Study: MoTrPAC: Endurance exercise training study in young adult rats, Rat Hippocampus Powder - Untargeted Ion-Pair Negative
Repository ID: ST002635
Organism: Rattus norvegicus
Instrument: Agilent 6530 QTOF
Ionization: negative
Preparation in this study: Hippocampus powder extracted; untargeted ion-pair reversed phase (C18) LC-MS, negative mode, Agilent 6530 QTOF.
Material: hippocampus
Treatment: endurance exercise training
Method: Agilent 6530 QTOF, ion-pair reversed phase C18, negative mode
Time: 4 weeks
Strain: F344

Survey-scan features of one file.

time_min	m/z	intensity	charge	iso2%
15.60	886.195	1.3e3	-	-
15.60	542.325	1.2e3	-	-
15.60	371.220	1.2e3	-	-
15.60	1049.843	9.4e2	1	-
15.61	390.268	3.3e3	-	-
15.61	707.389	1.3e3	-	-
15.61	468.282	1.0e3	-	-
15.61	812.587	9.4e2	-	-
15.63	511.306	2.3e3	1	-
15.63	873.502	1.7e3	1	-
15.63	390.310	1.2e3	-	-
15.63	718.413	9.6e2	-	-
15.63	650.368	9.6e2	-	-
15.63	805.627	9.5e2	-	-
15.63	520.316	8.9e2	-	-
15.65	601.418	3.6e3	1	-
15.65	947.586	3.6e3	-	-
15.65	571.339	3.3e3	-	-
15.65	1032.565	3.0e3	1	-
15.65	626.307	2.6e3	1	-
15.65	1117.541	2.5e3	1	-
15.65	495.300	1.2e3	-	-
15.65	410.162	1.0e3	-	-
15.65	112.986	1.0e3	-	-
15.66	925.606	4.0e3	1	19
15.66	629.282	2.8e3	-	-
15.66	605.453	1.4e3	-	-
15.66	569.361	1.3e3	-	-
15.66	714.259	1.2e3	-	-
15.66	796.259	1.1e3	-	-
15.66	606.459	9.0e2	-	-
15.68	564.366	2.4e3	1	-
15.68	568.354	2.2e3	-	-
15.68	279.234	2.1e3	-	-
15.68	728.596	1.5e3	-	-
15.68	572.335	1.4e3	-	-
15.68	711.284	1.3e3	-	-
15.68	361.236	1.3e3	-	-
15.68	364.211	1.1e3	-	-
15.70	389.303	3.4e3	-	-
15.70	737.294	1.1e3	-	-
15.70	556.982	1.0e3	-	-
15.70	902.536	9.4e2	-	-
15.70	804.212	9.1e2	-	-
15.71	494.299	2.7e3	-	-
15.71	438.298	1.2e3	-	-
15.71	998.166	1.1e3	-	-
15.73	634.340	2.7e3	-	-
15.73	923.525	1.6e3	1	-
15.73	822.275	1.2e3	-	-
15.75	798.275	1.1e3	-	-
15.75	628.316	1.1e3	-	-
15.76	480.311	2.7e3	-	-
15.76	627.433	2.0e3	-	-
15.76	947.524	1.0e3	-	-
15.76	968.228	9.8e2	-	-
15.78	540.367	2.4e3	-	-
15.78	805.441	1.7e3	1	-
15.78	472.004	1.4e3	-	-
15.78	652.319	9.5e2	-	-
15.80	840.285	3.2e3	-	-
15.80	755.308	2.9e3	-	-
15.80	925.261	2.5e3	-	-
15.80	952.403	2.2e3	1	-
15.80	671.335	1.7e3	-	-
15.81	464.312	2.3e3	1	-
15.81	824.602	1.1e3	-	-
15.81	667.356	1.1e3	-	-
15.81	905.512	1.0e3	-	-
15.81	63.993	9.2e2	-	-
15.83	415.309	1.9e3	-	-
15.83	1095.215	1.9e3	-	-
15.83	939.519	9.8e2	-	-
15.85	1032.367	1.9e3	1	-
15.85	610.373	1.2e3	-	-
15.85	1054.350	1.1e3	-	-
15.86	546.317	1.0e3	-	-
15.86	771.442	9.4e2	-	-
15.88	569.357	3.7e3	1	-
15.88	329.249	1.8e3	-	-
15.88	748.434	9.7e2	-	-
15.88	312.172	9.5e2	-	-
15.88	906.014	8.9e2	-	-
15.89	486.877	2.5e3	-	-
15.89	566.382	2.2e3	1	-
15.89	907.529	1.5e3	-	-
15.89	612.373	1.1e3	1	-
15.89	877.502	1.1e3	1	-
15.89	528.473	1.1e3	-	-
15.89	572.312	8.9e2	-	-
15.91	596.356	2.0e3	1	-
15.91	305.250	1.7e3	-	-
15.91	712.441	1.3e3	-	-
15.91	824.612	1.1e3	-	-
15.91	580.117	9.6e2	-	-
15.91	561.356	9.4e2	-	-
15.91	1003.998	9.1e2	-	-
15.93	715.415	2.6e3	1	-
15.93	701.401	1.7e3	-	-
15.93	698.424	9.8e2	-	-
